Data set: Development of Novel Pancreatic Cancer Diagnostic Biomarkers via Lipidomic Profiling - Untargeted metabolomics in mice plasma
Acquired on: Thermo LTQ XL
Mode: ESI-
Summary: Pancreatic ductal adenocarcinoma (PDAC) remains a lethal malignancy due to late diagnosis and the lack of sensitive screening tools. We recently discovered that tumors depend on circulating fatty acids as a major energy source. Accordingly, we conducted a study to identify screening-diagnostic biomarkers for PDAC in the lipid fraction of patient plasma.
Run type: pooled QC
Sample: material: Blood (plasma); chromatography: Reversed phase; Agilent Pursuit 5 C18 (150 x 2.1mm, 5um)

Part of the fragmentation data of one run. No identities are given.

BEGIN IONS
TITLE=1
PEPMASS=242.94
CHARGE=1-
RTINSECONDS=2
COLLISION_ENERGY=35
174.92 100
END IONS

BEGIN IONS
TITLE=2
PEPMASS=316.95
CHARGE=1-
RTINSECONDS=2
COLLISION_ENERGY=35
112.92 8
180.92 16
248.85 100
END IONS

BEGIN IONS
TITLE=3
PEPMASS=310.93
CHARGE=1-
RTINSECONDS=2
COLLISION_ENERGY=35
174.90 13
242.91 100
293.11 4
END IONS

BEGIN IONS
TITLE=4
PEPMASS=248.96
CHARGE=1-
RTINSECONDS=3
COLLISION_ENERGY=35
112.96 100
180.89 37
202.93 3
203.99 3
205.10 4
230.89 4
END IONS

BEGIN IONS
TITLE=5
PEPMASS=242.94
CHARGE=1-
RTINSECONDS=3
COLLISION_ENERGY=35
174.94 100
END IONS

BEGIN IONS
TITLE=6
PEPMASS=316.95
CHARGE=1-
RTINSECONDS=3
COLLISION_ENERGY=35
112.96 3
180.83 15
248.93 100
END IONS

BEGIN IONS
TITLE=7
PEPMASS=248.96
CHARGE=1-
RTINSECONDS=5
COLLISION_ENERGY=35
112.89 100
181.01 34
231.02 10
END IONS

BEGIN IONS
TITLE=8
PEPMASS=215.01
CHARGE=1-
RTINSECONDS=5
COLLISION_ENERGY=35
147.02 72
153.23 35
154.66 8
156.89 14
169.27 49
170.18 59
171.09 93
171.88 33
186.17 8
187.00 27
188.09 20
197.08 100
215.01 47
END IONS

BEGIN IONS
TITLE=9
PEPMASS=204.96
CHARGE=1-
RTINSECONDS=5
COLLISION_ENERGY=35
158.86 100
159.83 5
END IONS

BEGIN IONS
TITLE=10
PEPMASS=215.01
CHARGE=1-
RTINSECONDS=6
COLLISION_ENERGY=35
98.99 9
101.05 14
123.96 6
146.99 79
153.16 39
154.23 18
155.06 44
155.85 17
157.10 14
159.07 13
170.17 21
171.11 41
172.97 7
186.95 11
194.15 31
197.09 93
198.40 26
214.92 100
END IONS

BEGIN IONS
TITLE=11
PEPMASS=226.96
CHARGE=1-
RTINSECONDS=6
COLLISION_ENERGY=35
158.95 100
159.87 5
183.09 8
209.14 4
END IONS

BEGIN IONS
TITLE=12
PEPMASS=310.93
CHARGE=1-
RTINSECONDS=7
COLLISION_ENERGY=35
174.96 19
242.91 100
END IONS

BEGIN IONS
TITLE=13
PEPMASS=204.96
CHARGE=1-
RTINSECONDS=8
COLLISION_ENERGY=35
159.01 100
159.90 3
160.96 3
END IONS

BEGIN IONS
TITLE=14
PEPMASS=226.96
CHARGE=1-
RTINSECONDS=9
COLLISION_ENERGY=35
158.91 100
159.76 4
180.85 4
183.18 7
END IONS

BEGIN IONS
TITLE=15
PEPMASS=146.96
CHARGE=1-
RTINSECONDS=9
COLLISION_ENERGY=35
87.05 4
88.80 16
100.67 3
102.90 100
117.04 8
117.89 6
118.89 43
128.88 17
132.81 52
146.96 12
END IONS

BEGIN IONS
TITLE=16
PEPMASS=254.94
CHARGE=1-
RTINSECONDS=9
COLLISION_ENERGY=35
112.81 5
158.84 100
165.89 4
186.98 78
192.93 4
208.91 8
210.17 14
211.21 33
211.98 15
219.01 5
224.21 5
225.87 6
227.22 8
234.96 77
236.99 81
237.86 4
241.09 4
253.06 9
END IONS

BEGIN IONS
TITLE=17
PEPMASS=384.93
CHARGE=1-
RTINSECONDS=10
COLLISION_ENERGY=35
180.84 4
248.92 99
316.86 100
339.07 6
367.34 3
END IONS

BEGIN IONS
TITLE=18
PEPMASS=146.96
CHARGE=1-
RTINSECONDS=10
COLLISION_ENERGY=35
58.03 12
61.70 18
79.79 4
89.00 19
100.75 14
101.85 61
102.77 100
103.78 23
116.97 20
117.77 17
118.95 25
132.91 39
END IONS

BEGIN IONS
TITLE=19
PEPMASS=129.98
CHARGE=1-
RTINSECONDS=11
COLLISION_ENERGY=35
61.99 100
84.95 19
86.86 23
101.71 6
102.84 7
116.90 7
END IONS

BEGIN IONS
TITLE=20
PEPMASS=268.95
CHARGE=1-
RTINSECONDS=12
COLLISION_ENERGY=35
132.93 3
138.96 4
158.90 32
168.82 3
172.90 47
197.31 3
197.96 5
199.91 5
200.97 100
207.25 6
209.16 9
225.01 18
240.72 10
248.89 35
251.09 61
252.36 6
254.48 3
END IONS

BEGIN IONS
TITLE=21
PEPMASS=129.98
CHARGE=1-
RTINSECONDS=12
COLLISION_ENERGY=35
61.90 100
87.11 12
96.91 8
102.97 29
110.99 7
END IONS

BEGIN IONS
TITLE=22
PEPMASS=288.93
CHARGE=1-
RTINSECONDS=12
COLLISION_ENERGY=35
130.96 6
133.03 5
146.85 7
152.82 8
159.07 20
167.08 6
174.90 100
176.08 8
219.02 5
220.42 9
221.22 17
228.93 13
243.05 33
244.07 10
245.13 39
261.06 17
261.88 7
271.07 35
END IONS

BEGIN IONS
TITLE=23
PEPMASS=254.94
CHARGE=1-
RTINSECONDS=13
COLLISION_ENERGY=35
139.03 5
158.97 100
160.02 7
185.06 5
186.36 10
187.04 68
193.29 9
208.99 6
210.03 9
211.10 23
228.17 5
234.97 62
236.00 9
236.95 79
238.37 5
239.18 6
243.85 7
255.24 14
END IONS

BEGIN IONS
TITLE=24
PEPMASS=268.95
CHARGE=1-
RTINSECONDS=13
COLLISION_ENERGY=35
132.92 4
156.91 7
158.89 15
173.01 35
179.15 5
196.88 5
201.01 100
206.74 5
216.86 5
218.85 3
224.13 3
225.13 15
226.20 4
233.08 6
239.21 3
240.86 12
248.99 39
251.11 34
END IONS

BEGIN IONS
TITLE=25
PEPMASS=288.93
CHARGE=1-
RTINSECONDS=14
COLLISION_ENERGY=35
115.00 4
149.65 5
159.11 10
174.85 100
219.37 14
220.07 8
221.12 17
221.91 7
228.23 8
242.83 13
244.01 4
245.01 28
249.18 4
261.17 9
262.86 5
269.12 10
271.04 29
271.86 13
END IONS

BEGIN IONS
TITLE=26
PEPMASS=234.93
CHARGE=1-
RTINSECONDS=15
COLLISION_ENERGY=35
143.89 5
166.94 26
167.92 7
175.12 3
177.10 7
187.77 4
189.92 6
192.92 4
216.10 7
217.08 100
218.03 9
END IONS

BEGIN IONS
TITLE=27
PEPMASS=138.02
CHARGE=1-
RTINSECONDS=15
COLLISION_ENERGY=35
92.93 48
93.88 100
94.91 42
96.69 56
106.86 44
122.87 25
137.79 92
END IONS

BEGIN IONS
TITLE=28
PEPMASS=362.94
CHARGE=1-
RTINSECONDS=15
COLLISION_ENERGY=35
158.10 3
159.07 12
203.21 4
226.91 39
259.07 4
294.25 41
295.01 100
295.89 6
305.34 5
315.93 5
317.15 31
330.91 5
335.02 4
346.04 4
END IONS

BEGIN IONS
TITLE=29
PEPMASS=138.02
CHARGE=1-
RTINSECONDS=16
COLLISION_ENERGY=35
92.97 100
96.93 100
END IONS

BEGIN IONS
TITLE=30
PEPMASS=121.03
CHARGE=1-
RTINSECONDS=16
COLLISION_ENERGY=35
75.83 37
92.05 100
120.84 22
END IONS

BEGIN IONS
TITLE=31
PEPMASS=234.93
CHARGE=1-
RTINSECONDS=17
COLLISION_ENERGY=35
145.80 16
158.96 7
162.87 3
166.29 17
166.89 24
187.58 5
188.91 4
189.88 7
191.89 6
207.39 6
216.86 100
218.05 9
END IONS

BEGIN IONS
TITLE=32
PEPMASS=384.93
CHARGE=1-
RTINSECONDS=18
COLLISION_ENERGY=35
180.85 3
248.97 100
300.90 3
316.21 25
316.93 89
338.98 8
341.30 3
END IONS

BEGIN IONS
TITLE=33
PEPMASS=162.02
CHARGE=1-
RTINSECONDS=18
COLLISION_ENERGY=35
116.93 42
118.87 13
130.99 9
132.97 100
135.02 4
146.81 29
147.83 4
END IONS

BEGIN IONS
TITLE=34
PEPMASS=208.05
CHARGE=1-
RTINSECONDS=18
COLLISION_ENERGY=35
131.96 18
135.91 23
136.98 8
139.05 48
145.97 10
160.79 69
162.92 92
163.91 100
165.03 36
176.91 13
179.05 10
179.85 13
180.89 40
186.97 17
190.07 6
END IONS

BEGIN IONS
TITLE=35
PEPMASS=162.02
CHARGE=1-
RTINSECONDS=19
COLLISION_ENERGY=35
94.82 5
116.81 43
117.69 12
118.93 19
130.84 12
132.98 100
140.69 6
146.94 54
END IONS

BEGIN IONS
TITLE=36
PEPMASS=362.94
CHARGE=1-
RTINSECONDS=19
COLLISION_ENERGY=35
159.02 5
226.38 6
227.03 25
278.87 3
294.81 100
317.00 14
334.30 5
END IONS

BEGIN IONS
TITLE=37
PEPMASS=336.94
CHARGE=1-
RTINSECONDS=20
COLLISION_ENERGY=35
269.03 100
289.78 13
291.09 8
293.23 6
END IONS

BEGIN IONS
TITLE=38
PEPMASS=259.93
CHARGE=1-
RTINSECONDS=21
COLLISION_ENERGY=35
89.80 6
123.93 14
128.72 16
146.93 9
174.88 9
183.27 7
190.96 100
191.93 67
193.02 13
199.26 9
213.15 16
215.10 51
216.89 7
238.95 15
240.97 35
242.86 17
244.46 21
249.05 8
END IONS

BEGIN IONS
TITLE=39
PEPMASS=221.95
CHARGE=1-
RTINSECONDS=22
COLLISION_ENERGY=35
108.99 8
140.99 7
145.89 10
153.12 74
154.88 7
158.89 8
161.03 11
165.05 16
174.72 100
175.97 7
177.02 39
177.84 77
178.97 33
181.05 16
195.07 73
202.92 9
204.98 9
206.11 14
END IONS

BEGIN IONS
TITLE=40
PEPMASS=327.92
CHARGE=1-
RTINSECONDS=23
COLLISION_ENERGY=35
108.91 5
184.91 6
190.94 24
191.95 19
229.06 9
229.87 6
242.89 7
259.02 100
260.06 49
261.14 5
266.91 5
269.15 14
281.62 11
283.31 13
284.99 18
298.75 7
309.15 14
310.91 13
END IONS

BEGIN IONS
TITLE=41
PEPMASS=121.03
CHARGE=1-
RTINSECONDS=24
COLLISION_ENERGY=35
121.06 100
END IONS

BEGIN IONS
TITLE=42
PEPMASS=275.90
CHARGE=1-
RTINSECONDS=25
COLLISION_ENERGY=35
138.70 8
145.43 12
185.01 14
207.04 100
208.14 50
208.92 11
225.93 11
228.99 37
230.30 24
231.08 28
232.90 26
242.83 53
243.98 31
248.19 14
249.06 17
255.93 22
257.17 17
261.01 35
END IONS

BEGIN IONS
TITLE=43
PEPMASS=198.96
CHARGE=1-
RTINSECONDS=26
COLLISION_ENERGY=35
109.80 5
113.16 8
116.99 11
126.86 43
129.98 56
130.90 13
141.16 7
153.92 20
154.91 86
157.12 18
167.02 21
168.04 7
171.00 100
172.19 32
179.92 4
180.93 9
183.02 5
187.25 4
END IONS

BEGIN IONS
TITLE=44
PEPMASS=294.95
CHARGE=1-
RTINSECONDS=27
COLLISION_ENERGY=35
158.94 24
159.91 5
164.98 10
226.90 100
227.94 5
248.90 41
250.88 21
251.81 4
265.88 3
266.89 4
275.86 11
277.05 10
END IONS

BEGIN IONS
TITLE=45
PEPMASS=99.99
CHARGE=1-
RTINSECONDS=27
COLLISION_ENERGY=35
68.86 100
84.66 96
END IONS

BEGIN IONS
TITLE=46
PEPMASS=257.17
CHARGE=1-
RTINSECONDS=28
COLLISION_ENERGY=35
127.05 23
158.75 35
161.03 18
184.14 14
189.00 46
194.53 10
199.35 10
211.11 19
211.86 19
213.34 11
214.22 16
225.14 14
229.19 17
236.03 15
237.21 27
238.04 11
239.17 100
240.14 13
END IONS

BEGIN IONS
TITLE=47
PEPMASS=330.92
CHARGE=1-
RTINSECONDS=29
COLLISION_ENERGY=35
216.96 12
235.08 100
236.09 14
263.00 39
264.11 9
273.27 5
286.13 4
287.12 6
310.11 4
311.13 7
312.12 8
313.09 23
314.03 3
END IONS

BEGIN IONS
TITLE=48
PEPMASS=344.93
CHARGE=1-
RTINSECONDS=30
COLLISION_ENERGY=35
147.08 8
180.16 6
218.03 13
230.79 20
235.08 68
236.09 7
249.06 100
259.07 9
276.71 92
277.32 23
278.03 10
299.11 22
308.91 7
316.94 9
325.09 25
326.96 85
327.61 8
344.90 10
END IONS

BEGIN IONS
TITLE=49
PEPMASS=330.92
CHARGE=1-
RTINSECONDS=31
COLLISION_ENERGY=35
216.99 20
234.92 100
235.95 8
262.04 4
263.05 43
264.03 5
272.24 5
285.11 11
293.25 3
311.17 16
312.03 5
313.10 36
313.98 8
END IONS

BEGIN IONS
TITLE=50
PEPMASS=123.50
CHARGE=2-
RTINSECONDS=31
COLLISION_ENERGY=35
95.17 100
END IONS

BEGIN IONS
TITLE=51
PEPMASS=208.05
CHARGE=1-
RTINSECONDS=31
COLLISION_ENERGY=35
112.93 52
114.79 27
139.01 91
151.17 34
159.03 36
160.95 100
162.94 51
163.85 10
165.06 70
172.98 23
174.98 20
181.13 50
186.91 41
190.80 92
END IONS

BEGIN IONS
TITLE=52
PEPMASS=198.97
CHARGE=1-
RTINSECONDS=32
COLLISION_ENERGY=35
88.81 6
100.84 6
126.68 5
130.04 32
131.03 18
135.05 13
142.99 7
154.92 100
157.87 9
166.72 5
168.02 9
170.08 5
170.95 67
172.05 16
181.13 7
182.10 14
184.85 5
187.10 11
END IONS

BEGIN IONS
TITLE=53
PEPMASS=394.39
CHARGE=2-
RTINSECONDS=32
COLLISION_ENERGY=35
128.86 4
174.92 6
242.66 5
249.02 3
259.07 10
263.88 4
294.25 4
307.53 4
310.44 7
323.03 5
325.14 43
326.29 13
326.94 100
335.32 5
346.21 7
349.11 15
365.25 4
375.41 4
END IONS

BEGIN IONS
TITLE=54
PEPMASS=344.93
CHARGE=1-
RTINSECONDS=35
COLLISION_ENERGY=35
206.94 9
217.11 15
230.98 7
234.72 26
246.22 7
249.10 100
249.99 11
276.58 16
277.21 37
299.14 14
313.14 5
325.13 3
326.88 48
END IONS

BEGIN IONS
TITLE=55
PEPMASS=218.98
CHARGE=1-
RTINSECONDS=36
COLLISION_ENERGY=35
158.78 4
171.04 5
172.91 100
173.88 7
175.22 4
190.73 9
END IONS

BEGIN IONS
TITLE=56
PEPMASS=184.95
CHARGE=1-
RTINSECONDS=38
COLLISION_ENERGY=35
97.06 4
98.77 13
112.00 10
116.95 76
139.98 4
140.93 95
141.94 3
156.92 100
170.87 7
184.87 12
END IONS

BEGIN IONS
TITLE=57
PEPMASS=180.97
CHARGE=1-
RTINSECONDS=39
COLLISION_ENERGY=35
112.91 100
END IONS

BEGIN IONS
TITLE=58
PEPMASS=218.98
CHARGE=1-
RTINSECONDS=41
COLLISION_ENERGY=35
143.81 4
150.96 9
172.94 100
173.92 5
187.01 3
190.85 5
200.77 4
218.95 8
END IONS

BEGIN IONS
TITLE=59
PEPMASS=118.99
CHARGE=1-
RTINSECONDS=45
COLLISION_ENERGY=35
91.07 45
118.69 100
END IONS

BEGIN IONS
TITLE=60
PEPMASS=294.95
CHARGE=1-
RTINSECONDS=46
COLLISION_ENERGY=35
155.23 4
158.94 20
164.93 10
226.01 7
227.02 100
227.98 8
237.22 8
248.95 48
250.32 5
251.18 8
267.14 5
276.15 6
276.93 17
END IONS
